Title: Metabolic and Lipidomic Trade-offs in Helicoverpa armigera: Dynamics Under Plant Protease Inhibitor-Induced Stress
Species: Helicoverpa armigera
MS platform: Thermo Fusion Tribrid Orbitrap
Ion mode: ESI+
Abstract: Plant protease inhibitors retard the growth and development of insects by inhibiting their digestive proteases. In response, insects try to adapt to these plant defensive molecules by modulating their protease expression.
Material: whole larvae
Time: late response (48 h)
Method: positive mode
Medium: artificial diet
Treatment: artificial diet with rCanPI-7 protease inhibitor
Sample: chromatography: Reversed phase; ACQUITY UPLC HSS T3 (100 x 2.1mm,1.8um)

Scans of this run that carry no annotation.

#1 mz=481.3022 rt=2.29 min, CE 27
81.0695 = 3
95.0851 = 3
309.2963 = 16
337.2715 = 7
338.2749 = 63
339.2778 = 28
340.2805 = 100

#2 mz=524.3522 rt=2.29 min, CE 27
184.0721 = 23
185.0756 = 16
186.0765 = 25
187.0799 = 9
339.2870 = 100

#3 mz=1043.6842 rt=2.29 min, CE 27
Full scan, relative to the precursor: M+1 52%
184.0721 = 100
185.0756 = 19
186.0764 = 12
520.3363 = 8
521.3381 = 3
522.3425 = 4
523.3444 = 3

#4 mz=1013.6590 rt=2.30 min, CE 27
104.1064 = 9
148.8408 = 4
148.8525 = 4
184.0721 = 100
476.3123 = 4
494.3211 = 16
520.3373 = 11

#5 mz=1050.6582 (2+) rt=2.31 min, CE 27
86.0958 = 8
104.1064 = 33
173.5012 = 18
184.0721 = 100
198.0879 = 15
337.2715 = 28
483.2447 = 29
502.3263 = 6
520.3362 = 34
531.3210 = 13
542.3181 = 64
790.9846 = 12
791.4890 = 6
1050.6526 = 18

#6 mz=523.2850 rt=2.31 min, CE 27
184.0723 = 100
185.0757 = 54
186.0765 = 66
187.0798 = 14
338.2750 = 4
505.3351 = 3

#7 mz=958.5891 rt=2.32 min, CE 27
337.2711 = 71
338.2747 = 100
339.2775 = 55
340.2802 = 19

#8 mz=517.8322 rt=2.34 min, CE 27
104.1064 = 15
184.0720 = 100
337.2707 = 4
473.1943 = 4
500.3103 = 4

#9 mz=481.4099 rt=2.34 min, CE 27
81.0695 = 4
95.0850 = 5
96.0884 = 3
308.2933 = 3
309.2961 = 23
337.2713 = 7
338.2747 = 62
339.2776 = 27
340.2803 = 100

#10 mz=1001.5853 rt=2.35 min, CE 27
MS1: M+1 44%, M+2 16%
184.0720 = 38
185.0756 = 8
186.0761 = 5
337.2712 = 100
339.2873 = 4

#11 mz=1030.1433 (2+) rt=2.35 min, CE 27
86.0960 = 4
104.1063 = 10
146.9809 = 6
148.8460 = 5
173.5000 = 6
184.0720 = 100
185.0757 = 4
483.2449 = 29
484.2491 = 5
502.3261 = 5
520.3363 = 30
521.3414 = 6
542.3181 = 57
543.3210 = 14

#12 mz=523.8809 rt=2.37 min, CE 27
86.0960 = 4
184.0722 = 95
185.0757 = 52
186.0765 = 64
187.0798 = 15
265.2508 = 3
339.2870 = 100
505.3344 = 3

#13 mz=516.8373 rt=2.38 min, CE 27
81.8880 = 11
146.9814 = 18
149.8864 = 13
175.9167 = 15
179.9809 = 87
319.1930 = 15
337.2726 = 17
407.9641 = 19
455.1849 = 58
457.2330 = 21
473.1948 = 100
474.2007 = 30

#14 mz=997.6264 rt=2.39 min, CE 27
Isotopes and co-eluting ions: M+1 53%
184.0722 = 100
502.3263 = 4
520.3365 = 16

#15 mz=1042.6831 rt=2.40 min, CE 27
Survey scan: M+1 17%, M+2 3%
184.0720 = 100
185.0756 = 25
186.0763 = 14
520.3361 = 4
521.3395 = 8
522.3421 = 8
523.3456 = 4

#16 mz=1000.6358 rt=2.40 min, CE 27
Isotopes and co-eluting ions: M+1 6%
184.0721 = 100
185.0756 = 27
186.0763 = 15
337.2715 = 7
338.2743 = 4
520.3375 = 4
521.3396 = 9
522.3420 = 6
523.3455 = 4

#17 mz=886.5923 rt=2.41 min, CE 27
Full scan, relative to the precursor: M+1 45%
337.2713 = 100

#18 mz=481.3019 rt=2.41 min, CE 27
81.0695 = 5
95.0850 = 4
96.0884 = 3
308.2927 = 5
309.2961 = 33
337.2716 = 8
338.2747 = 64
339.2777 = 28
340.2803 = 100

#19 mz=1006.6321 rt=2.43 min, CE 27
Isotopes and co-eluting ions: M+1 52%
86.0959 = 4
104.1064 = 6
146.9808 = 3
184.0720 = 100
483.2448 = 9
502.3259 = 5
520.3360 = 16
542.3189 = 7

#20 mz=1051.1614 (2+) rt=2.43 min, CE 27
86.0959 = 10
104.1064 = 70
173.4966 = 39
173.5061 = 18
184.0721 = 100
185.0754 = 7
198.0874 = 10
483.2452 = 35
502.3255 = 8
520.3363 = 37
542.3168 = 54
790.9921 = 8
1051.1519 = 17
1421.5723 = 7

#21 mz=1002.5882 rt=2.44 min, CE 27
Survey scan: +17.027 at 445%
104.1062 = 5
184.0720 = 27
185.0755 = 5
186.0771 = 3
337.2713 = 100
338.2747 = 83
339.2864 = 7
405.6771 = 3
405.7046 = 3

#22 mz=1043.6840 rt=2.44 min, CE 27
104.1063 = 8
184.0721 = 100
185.0756 = 8
186.0766 = 6
502.3249 = 5
520.3361 = 19
521.3405 = 3
522.3412 = 4

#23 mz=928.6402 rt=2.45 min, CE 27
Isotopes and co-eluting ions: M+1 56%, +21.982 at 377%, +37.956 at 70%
104.1064 = 11
184.0721 = 100
502.3259 = 6
520.3362 = 24

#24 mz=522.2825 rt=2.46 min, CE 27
104.1065 = 14
105.1098 = 5
184.0725 = 100
185.0754 = 43
186.0764 = 30
504.3326 = 6

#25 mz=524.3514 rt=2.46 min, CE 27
184.0721 = 5
186.0764 = 5
339.2870 = 100

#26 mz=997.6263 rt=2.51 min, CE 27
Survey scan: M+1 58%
104.1065 = 19
184.0721 = 100
502.3261 = 11
520.3365 = 44

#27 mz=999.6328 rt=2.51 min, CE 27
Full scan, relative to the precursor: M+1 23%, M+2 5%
104.1064 = 21
105.1097 = 4
184.0721 = 100
185.0756 = 18
186.0762 = 6
337.2713 = 5
502.3257 = 4
503.3292 = 6
504.3315 = 4
520.3362 = 16
521.3395 = 24
522.2533 = 4
522.3423 = 17

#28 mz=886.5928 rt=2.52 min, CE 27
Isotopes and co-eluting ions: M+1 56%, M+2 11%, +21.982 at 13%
337.2712 = 100
460.2794 = 4

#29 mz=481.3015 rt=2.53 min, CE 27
81.0696 = 3
95.0852 = 3
264.2391 = 3
307.2816 = 3
308.2934 = 6
309.2963 = 36
337.2712 = 7
338.2747 = 59
339.2778 = 26
340.2804 = 100

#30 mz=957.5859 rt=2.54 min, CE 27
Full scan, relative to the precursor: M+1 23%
263.2348 = 4
337.2713 = 100
338.2747 = 97
339.2775 = 49
460.2807 = 4
461.2818 = 5
462.2860 = 3
479.2926 = 7
480.2958 = 4

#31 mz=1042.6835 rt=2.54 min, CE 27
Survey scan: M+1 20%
104.1064 = 30
105.1100 = 5
184.0721 = 100
185.0756 = 22
186.0765 = 11
483.2450 = 9
484.2483 = 6
504.3329 = 5
520.3358 = 11
521.3398 = 21
522.3422 = 21
523.3453 = 8
542.3174 = 6
543.3210 = 5

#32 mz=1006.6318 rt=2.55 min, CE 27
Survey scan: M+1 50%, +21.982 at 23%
86.0959 = 5
104.1064 = 32
146.9808 = 5
184.0720 = 100
483.2451 = 20
502.3258 = 11
520.3361 = 38
542.3178 = 14

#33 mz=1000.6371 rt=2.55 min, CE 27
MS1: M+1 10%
104.1064 = 28
184.0721 = 100
185.0756 = 22
186.0763 = 14
337.2716 = 8
338.2753 = 5
503.3312 = 6
504.3313 = 7
520.3349 = 10
521.3397 = 22
522.2520 = 7
522.3420 = 19
523.2584 = 9
523.3455 = 11

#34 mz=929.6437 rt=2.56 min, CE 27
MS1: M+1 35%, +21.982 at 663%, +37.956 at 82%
86.0958 = 3
104.1064 = 27
105.1096 = 4
184.0720 = 100
185.0756 = 13
502.3267 = 6
503.3290 = 8
520.3358 = 22
521.3395 = 22

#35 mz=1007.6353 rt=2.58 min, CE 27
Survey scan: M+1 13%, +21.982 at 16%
86.0957 = 3
104.1064 = 28
105.1099 = 3
146.9805 = 7
184.0721 = 100
185.0755 = 11
483.2449 = 16
484.2485 = 6
502.3270 = 7
503.3307 = 4
520.3360 = 20
521.3394 = 21
542.3187 = 11
543.3227 = 6

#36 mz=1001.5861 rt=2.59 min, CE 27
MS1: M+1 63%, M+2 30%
104.1063 = 9
148.8431 = 3
184.0721 = 26
185.0755 = 4
186.0762 = 4
263.2349 = 3
306.2764 = 4
337.2712 = 100
339.2865 = 9
460.2794 = 6
478.2893 = 6
520.3380 = 6
522.3434 = 4

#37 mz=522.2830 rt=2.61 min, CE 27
86.0960 = 3
104.1065 = 27
105.1098 = 8
184.0724 = 100
185.0755 = 41
186.0765 = 29
337.2716 = 4
504.3324 = 10

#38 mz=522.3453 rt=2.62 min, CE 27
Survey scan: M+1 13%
86.0960 = 3
104.1065 = 25
105.1098 = 8
184.0724 = 100
185.0755 = 40
186.0764 = 28
337.2716 = 4
504.3324 = 9
522.3428 = 13

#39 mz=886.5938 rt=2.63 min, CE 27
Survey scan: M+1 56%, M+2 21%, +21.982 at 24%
337.2711 = 100
460.2781 = 5
478.2899 = 4
483.2451 = 6
542.3172 = 5

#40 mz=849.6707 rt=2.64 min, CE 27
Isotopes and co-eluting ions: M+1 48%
104.1063 = 18
184.0720 = 100
502.3255 = 10
520.3359 = 40

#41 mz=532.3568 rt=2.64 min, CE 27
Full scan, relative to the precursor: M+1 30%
184.0716 = 6
319.1069 = 5
375.1690 = 100
431.2313 = 67
487.2936 = 28
532.3519 = 16

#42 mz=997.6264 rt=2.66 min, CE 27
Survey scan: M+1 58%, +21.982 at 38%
104.1064 = 18
184.0721 = 100
502.3257 = 9
520.3362 = 40

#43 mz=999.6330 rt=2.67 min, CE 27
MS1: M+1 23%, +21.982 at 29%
86.0959 = 3
104.1064 = 17
184.0720 = 100
185.0755 = 19
186.0762 = 6
337.2712 = 7
461.2008 = 5
502.3257 = 3
503.3282 = 5
504.3311 = 4
520.3366 = 13
521.3394 = 20
522.2531 = 27
522.3420 = 18

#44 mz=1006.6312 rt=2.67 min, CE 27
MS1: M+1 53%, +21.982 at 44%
86.0959 = 3
104.1064 = 21
146.9808 = 3
184.0721 = 100
483.2446 = 12
502.3261 = 8
520.3361 = 28
542.3184 = 9

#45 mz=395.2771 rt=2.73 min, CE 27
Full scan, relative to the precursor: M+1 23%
220.2198 = 1
227.1985 = 2
228.2021 = 4
395.2739 = 100

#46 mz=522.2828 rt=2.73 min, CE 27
104.1065 = 18
105.1098 = 6
184.0723 = 100
185.0757 = 40
186.0765 = 28
337.2715 = 6
504.3324 = 7

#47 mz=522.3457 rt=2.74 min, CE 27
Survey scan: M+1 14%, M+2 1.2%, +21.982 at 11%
104.1065 = 18
105.1098 = 6
184.0722 = 100
185.0756 = 41
186.0764 = 28
337.2715 = 6
504.3322 = 7
522.3426 = 10

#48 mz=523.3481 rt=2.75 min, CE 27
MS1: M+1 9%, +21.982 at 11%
86.0960 = 4
104.1064 = 23
105.1097 = 9
184.0721 = 100
185.0756 = 53
186.0764 = 63
187.0798 = 13
338.2747 = 14
462.2039 = 6
505.3348 = 10
523.3447 = 14

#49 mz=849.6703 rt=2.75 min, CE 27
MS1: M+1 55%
104.1064 = 14
184.0720 = 100
502.3253 = 8
520.3361 = 28

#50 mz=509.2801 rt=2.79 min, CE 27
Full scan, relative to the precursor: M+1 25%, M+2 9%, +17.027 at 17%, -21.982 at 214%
104.1064 = 13
105.1097 = 3
184.0720 = 64
185.0756 = 16
453.2135 = 4
491.3287 = 5
509.2754 = 100

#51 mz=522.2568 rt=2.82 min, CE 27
104.1064 = 18
105.1097 = 6
184.0721 = 100
185.0756 = 39
186.0763 = 28
337.2713 = 9
461.2011 = 3
504.3320 = 7
522.2534 = 5

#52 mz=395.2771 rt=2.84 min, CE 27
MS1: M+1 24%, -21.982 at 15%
227.1987 = 1
228.2022 = 3
395.2739 = 100

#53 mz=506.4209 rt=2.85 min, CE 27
184.0721 = 2
219.1728 = 11
228.2305 = 44
305.2092 = 2
320.1104 = 2
321.1130 = 2
365.2656 = 3
375.1695 = 4
376.1725 = 22
377.1754 = 35
432.2351 = 7
433.2377 = 22
489.2998 = 10
506.4167 = 100

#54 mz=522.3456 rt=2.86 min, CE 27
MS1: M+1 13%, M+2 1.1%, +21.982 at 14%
104.1064 = 18
105.1097 = 6
184.0721 = 100
185.0755 = 38
186.0763 = 26
337.2713 = 9
461.2007 = 3
504.3320 = 7
522.3422 = 10

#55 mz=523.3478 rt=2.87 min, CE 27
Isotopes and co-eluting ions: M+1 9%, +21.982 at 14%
86.0960 = 4
104.1064 = 21
105.1097 = 8
184.0720 = 100
185.0756 = 53
186.0764 = 65
187.0798 = 14
337.2712 = 4
338.2747 = 20
462.2037 = 8
505.3347 = 9
523.3440 = 13

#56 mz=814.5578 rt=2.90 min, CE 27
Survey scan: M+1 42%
86.0959 = 9
146.9808 = 39
313.2713 = 19
459.2449 = 100
518.3179 = 93

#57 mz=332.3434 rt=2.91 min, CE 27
88.0750 = 1
106.0855 = 1
107.0890 = 1
314.3303 = 3
332.3406 = 100

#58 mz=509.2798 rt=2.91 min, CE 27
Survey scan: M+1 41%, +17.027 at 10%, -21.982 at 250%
104.1063 = 14
105.1096 = 3
184.0720 = 71
185.0757 = 16
337.2712 = 2
453.2136 = 5
491.3289 = 5
509.2756 = 100

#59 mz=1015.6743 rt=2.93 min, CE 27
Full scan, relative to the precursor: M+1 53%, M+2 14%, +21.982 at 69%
86.0960 = 4
104.1064 = 7
146.9809 = 6
184.0721 = 100
459.2448 = 8
460.2483 = 5
461.2509 = 4
496.3361 = 11
518.3173 = 6
519.3212 = 6
520.3346 = 16

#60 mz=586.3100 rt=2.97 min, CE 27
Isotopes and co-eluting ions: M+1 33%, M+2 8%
86.0960 = 10
146.9808 = 45
313.2715 = 22
459.2451 = 100
518.3182 = 80

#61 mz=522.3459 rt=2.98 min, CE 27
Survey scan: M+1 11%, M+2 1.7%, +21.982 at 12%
86.0960 = 3
104.1064 = 17
105.1098 = 6
184.0721 = 100
185.0756 = 39
186.0764 = 27
337.2715 = 12
461.2012 = 4
504.3322 = 6
522.3424 = 10

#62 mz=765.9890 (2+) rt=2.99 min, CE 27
86.0959 = 6
146.9808 = 22
173.4982 = 11
313.2714 = 11
459.2449 = 66
460.2482 = 4
518.3179 = 100
519.3206 = 9

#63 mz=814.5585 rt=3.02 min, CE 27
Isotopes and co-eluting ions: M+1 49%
86.0960 = 8
146.9808 = 35
313.2714 = 19
459.2449 = 99
518.3179 = 100

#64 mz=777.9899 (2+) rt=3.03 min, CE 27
86.0958 = 9
104.1063 = 15
146.9809 = 37
148.8484 = 7
148.8591 = 6
173.4992 = 12
313.2720 = 12
459.2449 = 74
460.2474 = 5
483.2452 = 37
518.3179 = 100
519.3220 = 15
542.3176 = 47
629.1275 = 6

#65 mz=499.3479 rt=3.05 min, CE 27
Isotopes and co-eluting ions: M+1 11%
184.0721 = 100
185.0756 = 55
186.0764 = 67
187.0798 = 18
499.3454 = 3

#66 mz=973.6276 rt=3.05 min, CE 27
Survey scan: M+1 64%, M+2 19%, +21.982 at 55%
184.0721 = 100
478.3258 = 5
496.3363 = 14

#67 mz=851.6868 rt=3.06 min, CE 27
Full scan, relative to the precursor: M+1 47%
184.0721 = 100
478.3279 = 4
496.3359 = 13
668.4529 = 14
792.4493 = 4

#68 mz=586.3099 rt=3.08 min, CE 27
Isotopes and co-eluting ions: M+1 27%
86.0960 = 10
146.9807 = 42
313.2713 = 23
459.2448 = 100
518.3178 = 90

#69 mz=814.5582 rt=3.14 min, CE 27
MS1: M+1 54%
86.0960 = 8
146.9808 = 36
184.0720 = 4
313.2715 = 19
335.2537 = 3
429.2668 = 6
430.2704 = 8
459.2451 = 100
518.3182 = 89

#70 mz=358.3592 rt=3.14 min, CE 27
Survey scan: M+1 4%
88.0752 = 1
106.0857 = 1
340.3459 = 3
358.3561 = 100

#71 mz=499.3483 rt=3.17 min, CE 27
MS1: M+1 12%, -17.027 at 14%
104.1064 = 3
184.0721 = 100
185.0756 = 61
186.0764 = 73
187.0800 = 17
481.3358 = 6
499.3460 = 5

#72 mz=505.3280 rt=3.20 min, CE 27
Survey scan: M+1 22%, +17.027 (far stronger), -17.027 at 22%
86.0961 = 4
319.1072 = 5
320.1105 = 5
375.1696 = 39
376.1727 = 100
431.2318 = 13
432.2350 = 75
488.2972 = 26

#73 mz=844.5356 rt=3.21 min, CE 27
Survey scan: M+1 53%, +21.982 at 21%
86.0960 = 5
104.1063 = 4
146.9808 = 5
184.0721 = 100
485.2606 = 8
544.3321 = 6

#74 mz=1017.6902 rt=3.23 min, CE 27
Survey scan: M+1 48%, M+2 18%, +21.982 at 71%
104.1064 = 7
184.0721 = 100
478.3261 = 4
496.3364 = 16
522.3519 = 11

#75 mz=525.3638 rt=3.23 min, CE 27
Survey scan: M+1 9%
184.0722 = 100
185.0757 = 51
186.0765 = 63
187.0799 = 14
340.2907 = 4
507.3506 = 4
525.3615 = 3

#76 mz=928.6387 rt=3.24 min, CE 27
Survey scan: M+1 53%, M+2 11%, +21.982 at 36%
86.0960 = 10
146.9809 = 38
339.2870 = 20
485.2606 = 100
544.3337 = 94

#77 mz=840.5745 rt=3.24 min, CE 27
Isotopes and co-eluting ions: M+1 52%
86.0960 = 13
146.9808 = 44
148.8287 = 3
148.8392 = 4
148.8509 = 3
184.0721 = 3
339.2871 = 14
485.2606 = 100
486.2639 = 11
544.3337 = 86
544.3813 = 4
545.3359 = 11
546.3416 = 4

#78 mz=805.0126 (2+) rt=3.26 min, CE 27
86.0960 = 7
146.9808 = 26
339.2870 = 10
485.2605 = 74
486.2640 = 6
544.3336 = 100
545.3373 = 12

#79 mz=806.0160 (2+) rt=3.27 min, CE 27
86.0960 = 10
146.9808 = 38
339.2870 = 11
340.2908 = 6
485.2605 = 78
486.2639 = 44
487.2664 = 7
544.3335 = 100
545.3369 = 62
546.3396 = 10

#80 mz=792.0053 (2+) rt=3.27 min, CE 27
86.0957 = 11
104.1065 = 28
146.9809 = 33
173.4944 = 7
173.5037 = 19
339.2870 = 11
361.2701 = 4
407.2849 = 23
459.2456 = 33
485.2607 = 66
486.2642 = 8
518.3187 = 42
544.3337 = 100
545.3367 = 13

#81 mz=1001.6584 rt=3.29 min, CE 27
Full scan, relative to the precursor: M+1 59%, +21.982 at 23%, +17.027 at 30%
184.0721 = 100
504.3413 = 4
522.3520 = 15

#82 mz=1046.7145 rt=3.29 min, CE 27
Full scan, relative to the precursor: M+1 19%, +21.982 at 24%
146.9807 = 6
184.0720 = 100
185.0756 = 23
186.0764 = 11
485.2607 = 8
486.2639 = 6
522.3506 = 3
523.3551 = 9
524.3580 = 7
525.3603 = 4
544.3333 = 6
545.3362 = 6

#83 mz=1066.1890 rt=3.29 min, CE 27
86.0960 = 9
146.9808 = 38
339.2869 = 15
361.2687 = 3
485.2605 = 100
486.2640 = 11
544.3336 = 100
545.3370 = 14

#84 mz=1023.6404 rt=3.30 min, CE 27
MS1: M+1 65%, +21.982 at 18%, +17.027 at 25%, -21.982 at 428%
86.0959 = 8
146.9807 = 37
184.0720 = 13
339.2868 = 16
361.2685 = 4
485.2603 = 100
544.3334 = 94

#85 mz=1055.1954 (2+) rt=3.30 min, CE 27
86.0959 = 10
104.1064 = 24
146.9808 = 11
184.0720 = 100
198.0873 = 12
485.2606 = 45
504.3412 = 7
522.3519 = 36
523.3552 = 7
544.3337 = 96
545.3371 = 16
794.0069 = 6
794.5093 = 7
1055.1816 = 8

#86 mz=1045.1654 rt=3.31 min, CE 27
184.0722 = 100
185.0755 = 11
522.3522 = 11
523.3556 = 11

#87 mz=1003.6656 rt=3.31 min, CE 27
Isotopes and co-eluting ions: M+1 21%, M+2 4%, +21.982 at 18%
184.0721 = 100
185.0755 = 19
186.0764 = 6
522.3524 = 5
523.3553 = 8
524.2686 = 5
524.3577 = 6

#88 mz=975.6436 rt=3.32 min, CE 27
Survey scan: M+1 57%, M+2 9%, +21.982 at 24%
104.1064 = 14
184.0720 = 100
478.3265 = 7
496.3362 = 33
522.3517 = 9

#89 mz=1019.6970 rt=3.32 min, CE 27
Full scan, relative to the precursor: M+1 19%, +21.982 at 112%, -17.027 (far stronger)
104.1064 = 15
184.0721 = 100
185.0756 = 21
186.0767 = 6
485.2623 = 4
496.3372 = 9
497.3401 = 10
498.3423 = 7
522.3521 = 5
523.3558 = 5
524.3596 = 4
544.3374 = 3

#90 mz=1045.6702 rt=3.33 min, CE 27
86.0960 = 3
146.9808 = 5
184.0721 = 100
185.0755 = 18
186.0763 = 5
485.2605 = 10
522.3519 = 6
523.3553 = 9
524.3583 = 5
544.3337 = 9

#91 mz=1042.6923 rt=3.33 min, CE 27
86.0959 = 4
104.1064 = 16
146.9809 = 8
148.8442 = 3
184.0721 = 100
185.0759 = 6
198.0877 = 3
339.2872 = 3
485.2612 = 11
520.3351 = 4
522.3509 = 9
544.3330 = 10
